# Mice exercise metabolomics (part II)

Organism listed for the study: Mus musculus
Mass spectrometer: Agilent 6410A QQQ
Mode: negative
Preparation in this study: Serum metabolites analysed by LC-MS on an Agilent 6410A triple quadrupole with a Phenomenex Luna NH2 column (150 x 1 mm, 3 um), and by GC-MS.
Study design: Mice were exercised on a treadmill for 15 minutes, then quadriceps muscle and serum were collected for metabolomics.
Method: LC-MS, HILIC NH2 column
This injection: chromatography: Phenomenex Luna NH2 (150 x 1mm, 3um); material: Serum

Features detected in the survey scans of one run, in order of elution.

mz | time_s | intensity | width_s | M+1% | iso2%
130.994 | 541 | 1.2e3 | 66 | - | -
173.961 | 541 | 1.1e3 | 37 | - | -
287.119 | 542 | 1.0e3 | 10 | - | -
129.093 | 543 | 2.2e3 | 63 | - | -
143.073 | 543 | 1.2e3 | 39 | - | -
213.183 | 543 | 1.1e3 | 6 | - | -
125.098 | 543 | 1.0e3 | 10 | - | -
265.150 | 544 | 2.8e3 | 67 | - | -
227.204 | 544 | 2.7e3 | 56 | - | -
762.498 | 544 | 2.7e3 | 30 | - | -
187.103 | 544 | 2.2e3 | 33 | - | -
113.064 | 544 | 1.3e3 | 28 | - | -
289.127 | 544 | 1.2e3 | 30 | - | -
241.980 | 544 | 1.1e3 | 31 | - | -
281.251 | 545 | 2.9e3 | 55 | - | -
241.218 | 546 | 2.0e3 | 51 | - | -
173.084 | 546 | 1.1e3 | 17 | - | -
126.907 | 546 | 1.1e3 | 68 | - | -
136.940 | 547 | 1.5e3 | 29 | - | -
173.046 | 547 | 1.5e3 | 16 | - | -
209.076 | 548 | 1.4e3 | 11 | - | -
277.139 | 548 | 1.2e3 | 10 | - | -
272.092 | 549 | 1.8e3 | 20 | - | -
273.130 | 549 | 1.3e3 | 10 | - | -
159.105 | 550 | 3.0e3 | 22 | - | -
171.105 | 550 | 1.2e3 | 23 | - | -
330.982 | 550 | 1.1e3 | 28 | - | -
180.994 | 550 | 1.1e3 | 33 | - | -
195.045 | 550 | 1.0e3 | 10 | - | -
126.013 | 551 | 3.4e3 | 16 | - | -
61.991 | 551 | 1.9e3 | 36 | - | -
116.967 | 551 | 1.6e3 | 29 | - | -
763.004 | 551 | 1.5e3 | 24 | - | -
194.943 | 551 | 1.2e3 | 15 | - | -
316.108 | 551 | 1.0e3 | 12 | - | -
245.105 | 551 | 1.0e3 | 9 | - | -
115.042 | 551 | 1.0e3 | 43 | - | -
253.034 | 551 | 1.0e3 | 16 | - | -
171.140 | 552 | 3.6e3 | 36 | - | -
665.220 | 552 | 1.3e3 | 33 | - | -
241.112 | 552 | 1.3e3 | 17 | - | -
159.068 | 552 | 1.0e3 | 26 | - | -
721.460 | 553 | 1.7e3 | 19 | 83 | -
233.049 | 553 | 1.5e3 | 12 | - | -
315.144 | 553 | 1.0e3 | 8 | - | -
171.141 | 554 | 3.8e3 | 67 | - | -
176.987 | 554 | 2.0e3 | 15 | - | -
251.036 | 554 | 1.4e3 | 19 | - | -
186.044 | 554 | 1.2e3 | 10 | - | -
389.196 | 554 | 1.2e3 | 20 | - | -
241.221 | 555 | 2.1e3 | 19 | - | -
293.181 | 555 | 1.7e3 | 35 | - | -
251.039 | 555 | 1.6e3 | 12 | - | -
279.235 | 555 | 1.5e3 | 44 | - | -
473.281 | 555 | 1.3e3 | 32 | - | -
104.040 | 555 | 1.3e3 | 16 | - | -
751.000 | 556 | 1.9e3 | 21 | - | -
121.032 | 556 | 1.5e3 | 42 | - | -
403.201 | 556 | 1.1e3 | 43 | - | -
124.113 | 556 | 1.1e3 | 10 | - | -
215.096 | 557 | 1.8e3 | 28 | - | -
722.469 | 558 | 2.7e3 | 22 | 83 | -
136.939 | 558 | 1.3e3 | 9 | - | -
727.991 | 558 | 1.0e3 | 94 | - | -
279.238 | 559 | 1.3e3 | 12 | - | -
751.499 | 559 | 1.2e3 | 24 | - | -
159.070 | 559 | 1.1e3 | 6 | - | -
199.170 | 560 | 1.5e3 | 8 | - | -
185.156 | 561 | 1.1e3 | 55 | - | -
473.274 | 563 | 1.4e3 | 7 | - | -
161.996 | 563 | 1.1e3 | 14 | - | -
233.003 | 563 | 1.1e3 | 8 | - | -
185.085 | 564 | 1.2e3 | 18 | - | -
245.105 | 565 | 1.1e3 | 11 | - | -
751.508 | 565 | 1.0e3 | 20 | 62 | -
212.023 | 567 | 2.0e3 | 20 | - | -
209.068 | 567 | 1.4e3 | 17 | - | -
181.968 | 568 | 2.9e3 | 20 | - | -
697.467 | 568 | 2.2e3 | 13 | - | -
94.927 | 569 | 1.1e3 | 18 | - | -
317.154 | 569 | 1.1e3 | 12 | - | -
127.044 | 570 | 1.4e3 | 11 | - | -
273.135 | 570 | 1.2e3 | 7 | - | -
697.461 | 572 | 2.0e3 | 20 | 78 | -
92.930 | 572 | 1.1e3 | 24 | - | -
183.964 | 572 | 1.1e3 | 12 | - | -
199.803 | 573 | 1.1e3 | 12 | - | -
197.808 | 574 | 2.4e3 | 27 | - | -
293.178 | 574 | 1.2e3 | 16 | - | -
463.216 | 574 | 1.1e3 | 23 | - | -
199.169 | 575 | 1.3e3 | 12 | - | -
557.255 | 575 | 1.1e3 | 14 | - | -
431.201 | 576 | 1.2e3 | 13 | - | -
545.261 | 577 | 1.4e3 | 24 | - | -
529.257 | 577 | 1.3e3 | 12 | - | -
230.987 | 577 | 1.1e3 | 26 | - | -
469.217 | 577 | 1.1e3 | 6 | - | -
573.270 | 577 | 1.1e3 | 15 | - | -
587.292 | 577 | 1.0e3 | 11 | - | -
473.243 | 578 | 1.2e3 | 8 | - | -
113.037 | 579 | 1.9e3 | 19 | - | -
345.092 | 579 | 1.4e3 | 11 | - | -
429.196 | 579 | 1.2e3 | 12 | - | -
317.145 | 579 | 1.2e3 | 12 | - | -
130.993 | 579 | 1.1e3 | 28 | - | -
511.236 | 579 | 1.0e3 | 10 | - | -
353.140 | 579 | 1.0e3 | 17 | - | -
416.172 | 579 | 1.0e3 | 12 | - | -
701.192 | 580 | 1.9e3 | 27 | 40 | -
699.475 | 580 | 1.3e3 | 22 | - | -
443.188 | 580 | 1.3e3 | 17 | - | -
469.207 | 580 | 1.3e3 | 6 | - | -
471.213 | 580 | 1.3e3 | 13 | - | -
409.174 | 580 | 1.2e3 | 15 | - | -
603.290 | 580 | 1.1e3 | 18 | - | -
416.164 | 580 | 1.1e3 | 20 | - | -
527.252 | 580 | 1.1e3 | 29 | - | -
214.049 | 581 | 3.4e3 | 23 | - | -
263.056 | 581 | 1.8e3 | 20 | - | -
485.222 | 581 | 1.6e3 | 27 | - | -
425.172 | 581 | 1.5e3 | 18 | - | -
513.240 | 581 | 1.2e3 | 12 | - | -
451.201 | 581 | 1.0e3 | 15 | - | -
713.993 | 581 | 1.0e3 | 35 | - | -
274.053 | 582 | 1.7e3 | 29 | - | -
467.208 | 582 | 1.4e3 | 21 | - | -
445.204 | 582 | 1.3e3 | 14 | - | -
427.183 | 582 | 1.3e3 | 13 | - | -
539.243 | 582 | 1.2e3 | 17 | - | -
414.988 | 582 | 1.1e3 | 17 | - | -
423.177 | 582 | 1.0e3 | 16 | - | -
134.895 | 583 | 1.9e3 | 22 | - | -
371.007 | 583 | 1.7e3 | 16 | - | -
616.362 | 583 | 1.3e3 | 9 | 96 | -
289.128 | 583 | 1.2e3 | 10 | - | -
199.806 | 583 | 1.1e3 | 27 | - | -
231.088 | 583 | 1.1e3 | 18 | - | -
703.190 | 583 | 1.1e3 | 27 | - | -
413.172 | 583 | 1.0e3 | 12 | - | -
248.045 | 584 | 2.2e3 | 20 | - | -
373.005 | 584 | 1.3e3 | 19 | - | -
283.091 | 584 | 1.3e3 | 6 | - | -
369.146 | 584 | 1.0e3 | 27 | - | -
617.343 | 584 | 1.0e3 | 6 | - | -
713.488 | 585 | 1.8e3 | 26 | - | -
471.218 | 585 | 1.4e3 | 8 | - | -
245.106 | 585 | 1.3e3 | 17 | - | -
143.071 | 585 | 1.1e3 | 35 | - | -
397.164 | 585 | 1.1e3 | 7 | - | -
357.030 | 586 | 3.3e3 | 20 | - | -
519.211 | 586 | 1.5e3 | 4 | - | -
619.134 | 586 | 1.5e3 | 30 | - | -
162.840 | 586 | 1.3e3 | 16 | - | -
160.843 | 586 | 1.3e3 | 20 | - | -
635.108 | 586 | 1.0e3 | 15 | - | -
575.153 | 587 | 3.5e3 | 28 | - | -
195.812 | 587 | 1.9e3 | 28 | - | -
270.978 | 587 | 1.6e3 | 8 | - | -
167.101 | 587 | 1.4e3 | 22 | - | -
365.140 | 587 | 1.0e3 | 10 | - | -
275.096 | 588 | 3.1e3 | 14 | - | -
633.110 | 588 | 1.2e3 | 19 | - | -
315.045 | 589 | 2.8e3 | 21 | - | -
577.152 | 589 | 1.6e3 | 23 | - | -
288.985 | 589 | 1.1e3 | 12 | - | -
524.298 | 590 | 2.9e3 | 9 | 43 | -
309.084 | 590 | 2.7e3 | 8 | 23 | -
648.216 | 590 | 2.0e3 | 26 | - | -
617.135 | 590 | 1.9e3 | 31 | - | -
364.131 | 591 | 2.3e3 | 23 | - | -
519.197 | 591 | 2.3e3 | 13 | 32 | -
169.081 | 592 | 2.4e3 | 19 | - | -
837.256 | 592 | 1.9e3 | 22 | 46 | -
576.155 | 592 | 1.2e3 | 18 | - | -
178.099 | 593 | 1.9e3 | 19 | - | -
151.051 | 593 | 1.6e3 | 23 | - | -
241.215 | 593 | 1.5e3 | 29 | - | -
321.119 | 594 | 3.6e3 | 15 | - | -
905.337 | 594 | 2.3e3 | 19 | 53 | -
1027.436 | 594 | 1.4e3 | 15 | - | -
1099.362 | 594 | 1.1e3 | 17 | - | -
1041.404 | 595 | 3.4e3 | 14 | 54 | -
592.361 | 595 | 1.3e3 | 9 | 45 | -
665.211 | 595 | 1.1e3 | 24 | - | -
821.283 | 596 | 3.7e3 | 23 | - | -
413.081 | 596 | 1.4e3 | 31 | - | -
593.369 | 596 | 1.1e3 | 14 | 40 | -
823.281 | 597 | 1.6e3 | 24 | 38 | -
839.254 | 599 | 1.2e3 | 24 | 32 | -
1083.389 | 600 | 1.7e3 | 18 | 47 | 45
822.287 | 600 | 1.5e3 | 24 | - | -
433.126 | 600 | 1.2e3 | 14 | - | -
114.025 | 602 | 3.6e3 | 25 | - | -
411.085 | 602 | 1.2e3 | 19 | - | -
613.233 | 603 | 2.2e3 | 14 | - | -
368.102 | 603 | 1.0e3 | 8 | - | -
409.089 | 605 | 2.5e3 | 18 | 37 | -
315.112 | 606 | 1.8e3 | 12 | - | -
294.035 | 606 | 1.7e3 | 7 | - | -
425.062 | 608 | 1.5e3 | 11 | - | -
115.075 | 609 | 2.0e3 | 14 | - | -
545.184 | 609 | 1.5e3 | 7 | - | -
485.127 | 609 | 1.1e3 | 18 | - | -
581.164 | 609 | 1.0e3 | 20 | - | -
298.991 | 610 | 2.7e3 | 21 | 25 | -
335.035 | 610 | 2.2e3 | 20 | - | -
319.061 | 611 | 2.1e3 | 9 | 19 | 46
523.205 | 612 | 2.4e3 | 22 | 37 | -
193.007 | 612 | 1.5e3 | 4 | - | -
389.091 | 612 | 1.2e3 | 12 | - | -
181.046 | 613 | 3.0e3 | 5 | - | -
205.020 | 613 | 2.0e3 | 30 | - | -
157.012 | 613 | 1.8e3 | 15 | - | -
357.088 | 613 | 1.5e3 | 15 | - | -
545.188 | 613 | 1.4e3 | 6 | - | -
280.982 | 613 | 1.3e3 | 17 | - | -
307.104 | 614 | 1.5e3 | 19 | - | -
151.049 | 614 | 1.1e3 | 14 | - | -
247.045 | 615 | 2.5e3 | 12 | - | -
324.095 | 615 | 1.6e3 | 31 | - | -
137.039 | 615 | 1.3e3 | 7 | - | -
87.011 | 615 | 1.1e3 | 43 | - | -
111.008 | 616 | 2.4e3 | 28 | - | -
270.978 | 616 | 1.8e3 | 22 | - | -
268.089 | 616 | 1.6e3 | 10 | - | -
215.094 | 616 | 1.3e3 | 5 | - | -
160.063 | 617 | 3.2e3 | 9 | - | -
245.002 | 617 | 1.8e3 | 21 | - | -
395.093 | 617 | 1.5e3 | 22 | - | -
127.041 | 617 | 1.3e3 | 33 | - | -
323.100 | 618 | 3.0e3 | 25 | - | -
193.053 | 618 | 2.3e3 | 19 | 24 | -
307.002 | 618 | 1.3e3 | 20 | - | -
287.059 | 619 | 1.4e3 | 13 | - | -
288.987 | 619 | 1.4e3 | 26 | - | -
206.996 | 620 | 3.6e3 | 24 | - | -
216.100 | 620 | 2.1e3 | 12 | - | -
202.048 | 620 | 1.3e3 | 10 | - | -
315.119 | 620 | 1.0e3 | 13 | - | -
129.019 | 621 | 2.6e3 | 22 | - | -
115.079 | 621 | 1.9e3 | 146 | - | -
129.093 | 621 | 1.8e3 | 31 | - | -
116.966 | 621 | 1.8e3 | 7 | - | -
247.050 | 622 | 2.0e3 | 18 | - | -
193.010 | 623 | 2.5e3 | 16 | - | -
145.059 | 623 | 1.7e3 | 14 | - | -
284.977 | 623 | 1.5e3 | 15 | - | -
146.082 | 624 | 1.2e3 | 7 | - | -
131.082 | 625 | 1.2e3 | 13 | - | -
271.097 | 625 | 1.2e3 | 5 | - | -
181.027 | 626 | 2.0e3 | 8 | - | -
256.238 | 626 | 1.7e3 | 35 | - | -
212.028 | 626 | 1.1e3 | 10 | - | -
198.965 | 626 | 1.1e3 | 11 | - | -
285.104 | 627 | 3.5e3 | 67 | - | -
190.996 | 627 | 1.2e3 | 24 | - | -
216.974 | 628 | 2.3e3 | 26 | - | -
151.001 | 628 | 1.8e3 | 22 | - | -
256.965 | 628 | 1.4e3 | 19 | - | -
157.009 | 628 | 1.1e3 | 12 | - | -
230.988 | 628 | 1.1e3 | 88 | - | -
241.114 | 629 | 1.6e3 | 18 | - | -
214.955 | 629 | 1.2e3 | 18 | - | -
232.943 | 629 | 1.2e3 | 6 | - | -
193.057 | 630 | 2.5e3 | 61 | - | -
383.119 | 630 | 2.4e3 | 12 | - | -
285.108 | 631 | 3.7e3 | 11 | - | -
145.061 | 631 | 1.5e3 | 12 | - | -
284.270 | 631 | 1.0e3 | 81 | - | -
150.020 | 633 | 1.0e3 | 15 | - | -
275.116 | 634 | 1.2e3 | 23 | - | -
117.058 | 634 | 1.0e3 | 34 | - | -
208.075 | 635 | 2.2e3 | 8 | - | -
181.018 | 635 | 2.0e3 | 6 | - | -
61.991 | 635 | 1.7e3 | 25 | - | -
215.098 | 635 | 1.5e3 | 10 | - | -
174.958 | 635 | 1.2e3 | 28 | - | -
254.962 | 638 | 2.0e3 | 27 | - | -
131.082 | 638 | 1.5e3 | 33 | - | -
157.127 | 639 | 3.4e3 | 176 | - | -
122.969 | 639 | 2.6e3 | 10 | - | -
173.959 | 639 | 1.3e3 | 23 | - | -
280.980 | 639 | 1.3e3 | 10 | - | -
204.916 | 639 | 1.2e3 | 24 | - | -
231.091 | 639 | 1.1e3 | 13 | - | -
98.954 | 639 | 1.1e3 | 29 | - | -
273.124 | 639 | 1.0e3 | 7 | - | -
228.934 | 640 | 2.0e3 | 18 | - | -
215.094 | 640 | 1.7e3 | 7 | - | -
181.012 | 640 | 1.7e3 | 9 | - | -
257.054 | 640 | 1.6e3 | 7 | - | -
204.972 | 640 | 1.5e3 | 18 | - | -
271.091 | 640 | 1.4e3 | 7 | - | -
195.090 | 640 | 1.2e3 | 18 | - | -
294.906 | 641 | 2.3e3 | 19 | - | -
194.944 | 641 | 2.2e3 | 15 | - | -
256.239 | 641 | 1.7e3 | 43 | - | -
162.968 | 641 | 1.6e3 | 21 | - | -
138.947 | 641 | 1.1e3 | 14 | - | -
301.098 | 641 | 1.1e3 | 7 | - | -
156.956 | 642 | 1.8e3 | 29 | - | -
227.203 | 642 | 1.8e3 | 49 | - | -
142.022 | 643 | 1.9e3 | 46 | - | -
255.110 | 644 | 2.3e3 | 18 | - | -
173.045 | 644 | 1.6e3 | 29 | - | -
241.108 | 644 | 1.1e3 | 14 | - | -
375.032 | 645 | 2.6e3 | 6 | - | -
255.114 | 645 | 1.8e3 | 11 | - | -
353.049 | 646 | 2.3e3 | 34 | - | -
359.099 | 646 | 1.4e3 | 17 | - | -
192.071 | 646 | 1.2e3 | 63 | - | -
187.100 | 647 | 1.2e3 | 9 | - | -
146.048 | 648 | 3.3e3 | 14 | - | -
149.048 | 648 | 2.7e3 | 9 | - | -
351.074 | 648 | 2.0e3 | 10 | - | -
345.060 | 648 | 1.9e3 | 18 | - | -
372.100 | 648 | 1.3e3 | 13 | - | -
337.114 | 649 | 3.4e3 | 16 | - | -
283.061 | 649 | 2.3e3 | 23 | - | -
487.209 | 649 | 2.3e3 | 16 | - | -
623.118 | 649 | 1.8e3 | 21 | - | -
231.091 | 649 | 1.2e3 | 4 | - | -
215.095 | 650 | 1.7e3 | 34 | - | -
533.130 | 651 | 2.5e3 | 17 | - | -
737.252 | 651 | 2.3e3 | 12 | 38 | -
351.070 | 651 | 2.2e3 | 22 | - | -
759.233 | 651 | 1.6e3 | 11 | 38 | -
421.197 | 651 | 1.3e3 | 28 | - | -
555.112 | 651 | 1.3e3 | 21 | - | -
315.072 | 652 | 3.1e3 | 20 | - | -
991.346 | 652 | 2.9e3 | 12 | 47 | 16
218.057 | 652 | 2.0e3 | 21 | - | -
163.101 | 652 | 1.9e3 | 16 | - | -
330.087 | 652 | 1.8e3 | 13 | - | -
137.039 | 652 | 1.6e3 | 13 | - | -
1013.328 | 652 | 1.6e3 | 12 | 58 | -
531.153 | 652 | 1.3e3 | 14 | - | -
397.072 | 652 | 1.2e3 | 10 | - | -
555.190 | 653 | 3.0e3 | 13 | 24 | -
411.090 | 653 | 2.8e3 | 24 | 21 | -
127.049 | 653 | 2.5e3 | 21 | - | -
787.224 | 653 | 2.3e3 | 14 | 45 | -
781.218 | 653 | 1.6e3 | 12 | 36 | -
809.206 | 653 | 1.4e3 | 15 | 36 | -
323.088 | 653 | 1.3e3 | 9 | - | -
985.340 | 653 | 1.2e3 | 11 | 61 | -
159.068 | 653 | 1.0e3 | 46 | - | -
511.147 | 654 | 2.9e3 | 16 | - | -
174.065 | 654 | 2.1e3 | 37 | - | -
164.086 | 654 | 1.9e3 | 14 | - | -
645.100 | 654 | 1.1e3 | 24 | - | -
145.057 | 655 | 1.8e3 | 30 | - | -
230.057 | 655 | 1.6e3 | 24 | - | -
199.174 | 655 | 1.1e3 | 27 | - | -
263.058 | 656 | 3.3e3 | 22 | - | -
577.174 | 656 | 1.5e3 | 17 | - | -
375.081 | 657 | 1.6e3 | 16 | - | -
285.047 | 658 | 2.3e3 | 32 | - | -
231.088 | 658 | 1.7e3 | 23 | - | -
337.051 | 658 | 1.1e3 | 13 | - | -
309.063 | 660 | 3.8e3 | 28 | - | -
375.031 | 660 | 3.0e3 | 30 | - | -
182.116 | 660 | 1.1e3 | 8 | - | -
223.024 | 661 | 1.8e3 | 52 | - | -
415.023 | 661 | 1.6e3 | 35 | - | -
240.113 | 661 | 1.2e3 | 17 | - | -
305.035 | 662 | 1.8e3 | 29 | - | -
310.078 | 663 | 2.0e3 | 38 | - | -
281.250 | 665 | 1.1e3 | 12 | - | -
117.060 | 666 | 1.2e3 | 21 | - | -
174.961 | 666 | 1.2e3 | 13 | - | -
480.993 | 667 | 1.3e3 | 41 | - | -
232.970 | 667 | 1.1e3 | 15 | - | -
273.136 | 667 | 1.0e3 | 11 | - | -
173.107 | 668 | 2.5e3 | 36 | - | -
134.979 | 668 | 1.1e3 | 19 | - | -
257.054 | 669 | 1.6e3 | 10 | - | -
181.010 | 670 | 2.7e3 | 53 | - | -
246.986 | 671 | 2.5e3 | 20 | - | -
143.109 | 671 | 1.8e3 | 10 | - | -
305.031 | 671 | 1.6e3 | 20 | - | -
143.074 | 672 | 1.4e3 | 106 | - | -
277.131 | 672 | 1.2e3 | 28 | - | -
129.057 | 674 | 1.7e3 | 49 | - | -
177.041 | 674 | 1.6e3 | 21 | - | -
145.061 | 674 | 1.5e3 | 10 | - | -
261.124 | 674 | 1.0e3 | 14 | - | -
127.005 | 675 | 3.7e3 | 60 | - | -
179.060 | 675 | 3.7e3 | 18 | - | -
126.909 | 675 | 1.3e3 | 122 | - | -
293.092 | 675 | 1.3e3 | 9 | - | -
127.042 | 677 | 1.6e3 | 61 | - | -
192.074 | 678 | 1.2e3 | 12 | - | -
289.078 | 678 | 1.1e3 | 19 | - | -
246.984 | 679 | 2.7e3 | 37 | - | -
231.091 | 679 | 1.4e3 | 19 | - | -
173.048 | 680 | 1.3e3 | 36 | - | -
176.933 | 680 | 1.3e3 | 56 | - | -
294.907 | 681 | 2.1e3 | 52 | - | -
280.982 | 681 | 1.1e3 | 20 | - | -
